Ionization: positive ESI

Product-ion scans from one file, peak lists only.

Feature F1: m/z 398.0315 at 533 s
148.0042 999
273.0056 159

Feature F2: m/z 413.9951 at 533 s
126.0203 32
163.9784 120
243.9303 21
271.9543 21
288.9886 999
291.7014 21

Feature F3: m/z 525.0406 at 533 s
148.0060 999
150.0024 119
255.1799 26
273.0196 119
275.0072 119
398.0164 29
398.0332 60
480.0670 29

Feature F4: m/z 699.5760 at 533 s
126.0220 744
221.0751 214
251.0425 999
370.1270 214
376.0443 500
387.0421 500
503.0578 214
523.0416 744
648.0192 245

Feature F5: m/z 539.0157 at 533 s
149.0642 43
163.9785 999
221.0854 49
282.0559 100
286.7919 43
288.9791 149
413.9590 49
413.9962 149
418.0359 100

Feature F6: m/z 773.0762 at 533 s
148.0042 23
398.0275 262
523.0446 999

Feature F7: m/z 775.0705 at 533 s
398.0328 91
400.0138 59
400.0307 150
501.0739 24
523.0378 422
524.0392 35
525.0415 999
650.0660 35
775.0761 59

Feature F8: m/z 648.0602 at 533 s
148.0060 165
273.0127 401
398.0305 999
523.0352 215
523.1283 39

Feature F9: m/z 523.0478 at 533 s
148.0024 999
273.0170 434
398.0216 55

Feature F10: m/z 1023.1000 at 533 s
356.1607 40
523.0319 46
523.0607 140
626.0727 40
767.0141 40
773.0474 878
773.0825 999
773.1449 94
849.8484 40

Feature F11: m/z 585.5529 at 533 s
128.0821 69
147.9991 160
148.0043 999
266.1656 69
273.0173 400
361.4217 69
398.0305 239
461.3669 69
523.0641 321

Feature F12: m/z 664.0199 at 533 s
72.0827 49
288.9877 114
328.0569 49
413.9948 999
552.3136 56
604.2025 49

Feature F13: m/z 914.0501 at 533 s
363.0975 172
503.4910 172
539.0179 598
637.8846 172
664.0196 999
664.0811 401
764.9319 172
789.0402 598
851.4016 197

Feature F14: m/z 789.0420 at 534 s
288.9959 78
413.9991 999
539.0028 836
539.0322 755
604.5254 78
664.0066 160

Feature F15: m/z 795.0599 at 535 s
403.0583 37
420.0143 566
545.0377 999
669.9874 42
670.0491 173
691.9862 37

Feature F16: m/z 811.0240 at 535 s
334.9536 113
435.9831 529
435.9948 529
523.0607 130
559.5685 113
560.9763 659
560.9995 999
561.0294 394
664.0063 113
685.9810 265
686.0104 529
745.9458 113
789.4435 113

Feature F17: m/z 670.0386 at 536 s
169.9759 245
339.0193 214
386.0158 214
420.0083 744
521.0189 214
523.1149 999
604.9215 214
633.4999 214

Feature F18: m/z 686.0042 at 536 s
185.9579 358
221.0827 118
282.0528 103
310.9562 118
310.9686 358
332.9712 118
343.0154 240
355.0620 358
357.0630 480
429.0884 598
431.0607 358
435.9790 999
491.0384 118
523.1171 118

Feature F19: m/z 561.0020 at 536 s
56.0511 102
148.0008 117
185.9584 356
267.0106 102
310.9694 595
435.9567 117
435.9772 999
543.4080 102

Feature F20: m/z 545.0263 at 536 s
130.0914 98
141.1115 200
164.9998 86
169.9811 999
186.9596 86
273.0189 98
294.9776 298
295.0089 498
363.1266 86
391.0888 200
420.0046 298
528.0340 86

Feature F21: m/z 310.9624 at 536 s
86.1006 874
179.0323 874
185.9522 999
283.2131 874

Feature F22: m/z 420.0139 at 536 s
127.1029 26
141.1086 60
142.1168 60
157.0058 26
169.9870 999
294.9543 29

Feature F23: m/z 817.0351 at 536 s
245.0642 428
316.9691 489
441.9782 999
523.0219 428
566.9854 489
567.0154 999
673.0112 428
692.0190 999
738.9357 428

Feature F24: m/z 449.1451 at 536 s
59.0608 999
98.9816 95
132.9868 83
141.1111 738
270.0510 83
309.0424 194
364.0953 83

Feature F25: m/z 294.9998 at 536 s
84.0562 138
131.0144 138
168.0660 158
168.0696 158
169.9863 999
219.0473 138

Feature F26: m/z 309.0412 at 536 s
42.0350 61
59.0614 999
84.0809 61
188.0760 70
272.9985 61

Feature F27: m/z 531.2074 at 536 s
127.0981 29
141.1168 999
376.0956 29
391.0868 101
432.1223 68

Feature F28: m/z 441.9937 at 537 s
169.9838 999
209.1240 32
297.1757 36
297.1830 74
316.9778 111

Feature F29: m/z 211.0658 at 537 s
100.0780 874
113.9383 874
123.0866 999
154.0876 999
165.0669 999
194.0750 999

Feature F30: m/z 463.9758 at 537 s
59.0592 102
73.0507 207
74.0987 517
90.0950 89
128.0772 89
141.1085 309
149.0572 102
184.0694 89
223.0544 102
324.0785 102
326.9865 102
342.0141 207
343.0109 999
429.0690 102

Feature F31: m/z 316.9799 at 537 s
59.0623 514
69.0707 148
110.0223 148
125.1333 148
141.1163 514
169.9845 999
300.0848 148

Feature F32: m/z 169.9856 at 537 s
55.0183 172
65.0396 197
68.0489 598
70.0654 401
86.0343 172
92.0413 401
93.0547 999
97.0630 197
111.0920 401
143.0681 172

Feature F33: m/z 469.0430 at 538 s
141.1139 386
170.8151 43
223.9884 200
263.0449 43
284.0036 149
284.0273 49
288.9847 999
320.3256 43
344.0236 200
344.0548 149
452.1768 43

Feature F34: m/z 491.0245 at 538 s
137.1309 100
203.0357 115
310.9585 999
375.3578 100
385.3014 100
455.2513 100

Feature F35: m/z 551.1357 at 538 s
103.0221 41
208.9748 41
348.9641 41
389.0606 47
389.0911 95
439.7182 41
506.1124 95
523.1104 47
549.5250 41
551.1309 999

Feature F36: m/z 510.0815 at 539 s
120.1069 55
135.0180 55
155.1298 63
169.9841 999
252.0354 55
307.1379 55
330.0305 63
363.0692 63
465.0954 63
465.1287 129

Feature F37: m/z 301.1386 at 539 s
59.0625 999
69.0709 428
107.0822 428
165.0848 428
180.9765 999
272.0258 428

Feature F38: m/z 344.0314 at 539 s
89.0582 20
98.9837 999
141.1102 82
163.9675 476
174.9885 61
215.0288 61
223.9876 103
327.0828 284

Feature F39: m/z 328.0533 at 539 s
60.0562 56
77.0384 24
98.9779 27
98.9835 194
114.0984 24
134.0813 24
147.9902 139
165.9978 27
166.0014 27
195.1020 24
208.0148 999
220.0079 27
250.9218 56
268.0263 27

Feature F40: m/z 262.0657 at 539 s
46.0654 428
75.0440 428
124.0916 428
136.0762 489
141.1110 999

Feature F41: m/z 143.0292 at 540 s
43.0275 489
56.0490 428
71.0529 489
81.0438 999
99.0633 428
108.0090 999
116.0457 428
126.0172 489

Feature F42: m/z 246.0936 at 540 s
69.0488 197
98.0592 172
126.0439 401
126.0501 598
139.0234 172
143.0345 999
150.0572 172
201.0105 172
228.1889 172

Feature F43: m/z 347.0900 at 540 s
98.9842 259
123.1137 55
179.0691 55
200.0462 55
329.1628 55
347.0929 999

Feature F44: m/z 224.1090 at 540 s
41.0378 197
43.0165 401
45.0332 598
58.0664 802
61.0266 197
61.0299 197
62.0598 401
73.0232 197
81.0514 197
85.0264 598
86.0617 999
87.0313 197
97.0299 401
103.0395 401

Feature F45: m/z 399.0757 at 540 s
45.0436 28
57.0691 64
59.0604 129
129.0603 64
141.1152 31
158.9964 999
184.0352 28
219.0171 244

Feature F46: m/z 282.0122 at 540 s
43.0183 287
80.0581 287
85.0291 329
97.0272 329
98.9768 999
122.0726 287
127.0318 329
143.0179 671
150.0746 329
167.0137 329
168.0159 287
173.0679 329
210.1329 287
266.0009 329

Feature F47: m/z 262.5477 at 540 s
81.0691 172
87.0392 197
126.0188 197
141.1102 197
143.0179 999
163.9604 197
163.9658 598
172.0764 172
235.7797 172

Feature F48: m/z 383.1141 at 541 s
143.0178 102
203.0542 999

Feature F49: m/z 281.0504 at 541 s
58.0710 197
73.0236 197
98.9647 197
98.9731 802
124.9681 197
136.0630 197
141.1242 172
149.0237 598
150.0254 598
151.0253 999
154.9969 172
158.9936 197
221.0321 401
248.9963 401

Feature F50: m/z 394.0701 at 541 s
89.0594 999
165.1244 999
305.0827 999
359.0807 999

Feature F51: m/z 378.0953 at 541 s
143.0309 25
171.0214 25
198.1032 22
216.0498 51
238.1349 25
290.0643 25
332.0248 25
333.0863 999
378.0996 77

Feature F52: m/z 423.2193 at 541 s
80.0167 43
128.0345 43
280.1628 100
280.1698 149
290.1465 43
308.1437 49
326.1731 999
379.1953 43
393.1983 149
393.2205 49

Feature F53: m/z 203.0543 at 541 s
45.0369 287
56.0469 287
59.0625 671
74.0612 287
82.9963 999
93.0547 287
140.1221 287
162.0744 329
175.0701 287
186.0462 329

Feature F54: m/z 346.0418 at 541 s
95.0579 30
98.9830 999
159.0311 30
167.9896 26
174.9860 61

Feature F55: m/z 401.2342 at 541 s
55.0541 245
70.0636 500
72.0786 500
114.0918 245
116.0721 999
146.1118 214
159.1106 999
171.1458 214
187.1070 999
201.0954 214
215.1371 744
220.9887 500
276.0075 245
341.0415 245

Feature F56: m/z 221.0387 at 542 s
79.0530 874
94.0651 999
152.0288 999
164.1429 874
179.1069 874

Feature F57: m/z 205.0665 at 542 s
41.0396 38
43.0164 199
87.0417 999
115.0519 38

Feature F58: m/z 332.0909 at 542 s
95.0381 24
98.9824 85
105.0685 24
144.0699 24
170.0401 343
207.0353 57
245.0688 24
332.0921 999

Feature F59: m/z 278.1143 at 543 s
72.0791 172
83.0601 999
101.0710 197
147.9902 172
160.9743 172
205.0375 172
232.1298 172

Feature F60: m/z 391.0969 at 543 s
57.0701 50
71.0859 37
141.1101 150
143.0328 37
149.0229 804
167.0316 37
203.0541 136
211.0303 37
229.0436 216
271.0620 265
313.0752 70
331.0752 194
373.0901 100
391.1005 999

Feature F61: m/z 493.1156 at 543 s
181.0847 19
294.1341 19
310.9702 22
344.0286 22
346.0818 22
367.9586 19
391.0853 22
405.0867 44
433.1742 19
491.5603 22
493.1103 999

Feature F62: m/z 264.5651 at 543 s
57.0325 329
68.9666 287
73.0249 671
84.9947 329
95.0086 287
98.9746 999
101.0028 329
114.0139 287
126.0274 329
139.9969 329
167.9949 329
170.9899 329
189.0191 287
205.0512 287

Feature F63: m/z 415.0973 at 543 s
40.9588 104
79.0511 104
104.9911 242
107.9669 104
164.0562 104
233.0209 242
284.9903 104
295.0565 643
325.0629 119
355.0748 242
415.0973 999

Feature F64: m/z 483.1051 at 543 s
133.0668 245
214.0693 214
234.0211 999
246.0006 245
252.0168 214
294.0443 500
302.0208 245
330.0960 214
357.0639 214
455.9891 214

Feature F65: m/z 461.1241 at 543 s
123.1139 135
133.0643 119
158.9902 135
174.0390 119
189.0576 119
202.1091 412
202.1270 135
221.0261 277
231.0961 119
255.1790 119
272.0577 277
281.0547 999
341.0699 277
401.1224 135

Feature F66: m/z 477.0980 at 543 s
127.0428 35
167.9830 40
167.9976 165
219.0171 35
228.0154 999
260.8012 35
279.1516 35
288.0475 205
297.0370 471
347.0654 40
357.0534 40
395.0221 35
460.0931 40

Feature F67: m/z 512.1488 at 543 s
72.0802 67
104.0482 67
133.0921 157
169.9808 77
203.0374 391
212.0415 157
263.0566 999
265.1561 67
272.0527 157
312.0301 67
331.9808 77
450.2365 67
467.1585 67

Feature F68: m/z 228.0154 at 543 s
45.0332 428
58.0653 489
70.0655 428
99.0577 428
101.1150 999
108.0746 428
119.0783 428
165.0886 428
168.0776 489

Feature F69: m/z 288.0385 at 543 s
41.0378 489
83.0604 489
107.0811 428
119.0786 489
119.0862 999
131.0891 489
139.0751 428
143.0803 489
161.1246 428

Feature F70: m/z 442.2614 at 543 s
117.0493 172
127.0850 802
138.9668 172
155.0777 197
184.0802 197
195.1507 172
212.1008 999
240.1563 197
247.0062 401
258.9911 197
279.1810 598
289.0161 197
289.0400 197
297.1954 999

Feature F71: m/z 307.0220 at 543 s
145.0953 428
159.0281 999
172.1389 428
174.0342 489
217.0472 428

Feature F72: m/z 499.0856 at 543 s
161.0833 64
200.0573 64
250.0013 478
311.1526 64
319.0156 999
346.0028 64
391.0151 73
482.1625 64

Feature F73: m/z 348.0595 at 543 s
98.9837 999
158.9840 43
158.9911 89
167.9994 344
174.9942 43
228.0154 132
288.0642 43

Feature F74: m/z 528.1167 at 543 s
219.0172 999
226.0415 21
228.0197 106
279.0416 372
288.0310 106
339.0661 210
348.0540 106

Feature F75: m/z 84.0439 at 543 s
41.0360 46
42.0313 999
43.0348 232

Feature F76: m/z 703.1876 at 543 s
363.0846 999

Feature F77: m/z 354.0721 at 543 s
69.0360 33
98.9754 33
167.9976 33
174.0139 999
177.0021 33
191.7897 33
203.0463 38
234.0126 38
261.0323 33

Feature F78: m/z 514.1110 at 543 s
107.9638 172
259.9819 172
265.0637 401
265.0797 802
332.0999 172
334.0942 401
363.0663 197
363.0930 999
447.0269 172

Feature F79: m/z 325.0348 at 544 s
59.0624 245
163.0813 214
174.0119 999
179.0888 245
193.0815 245

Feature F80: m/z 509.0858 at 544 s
296.1505 428
321.9914 428
404.0955 999
446.0873 428

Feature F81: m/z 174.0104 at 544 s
45.0445 245
58.0258 214
68.0490 245
86.0579 245
88.0419 214
96.0432 999
111.0522 214
114.0597 500
134.0720 214
159.1203 214

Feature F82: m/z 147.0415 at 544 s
56.0459 489
64.9255 999
82.0661 428
84.0424 999
91.0509 489

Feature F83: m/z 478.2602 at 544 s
141.1086 109
167.9959 125
221.0752 109
266.9995 109
282.0114 255
292.1740 109
298.0439 255
309.1913 125
335.1774 125
363.1815 125
371.1887 109
381.2142 999
419.1386 109
437.1737 109

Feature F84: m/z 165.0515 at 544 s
65.0386 32
77.0385 113
82.9976 999
91.0549 32
95.0504 117
111.0048 63
119.0462 47
123.0416 63

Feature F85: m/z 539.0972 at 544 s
103.0837 19
223.0630 22
281.0511 66
282.0514 89
383.0484 19
494.1003 66
494.1096 210
537.4540 66
539.0910 999

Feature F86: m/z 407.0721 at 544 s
126.0582 245
138.0560 999
202.0940 245
202.1140 245
282.0040 214

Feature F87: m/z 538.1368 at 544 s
147.0688 81
169.9870 48
281.0485 81
283.0509 114
343.0190 32
405.1054 32
417.0185 32
417.0500 48
493.1245 999
505.1047 32
520.1231 48

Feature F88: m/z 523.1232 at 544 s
345.0818 10
361.0692 7
478.0924 7
505.1010 14
521.4670 7
523.1276 999

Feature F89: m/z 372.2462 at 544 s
69.0696 105
83.0843 120
98.9821 105
128.0706 120
129.0583 245
143.0208 120
181.0857 105
182.1575 245
203.0477 245
210.1525 999
222.0327 105
228.1545 245
337.2052 120
355.1042 245

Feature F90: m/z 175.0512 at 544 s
42.0322 48
58.9936 23
58.9979 71
61.0134 48
70.0643 172
76.0225 21
86.9855 48
88.0208 999
147.0518 21

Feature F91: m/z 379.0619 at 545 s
321.0899 428
363.0598 489
363.0919 999
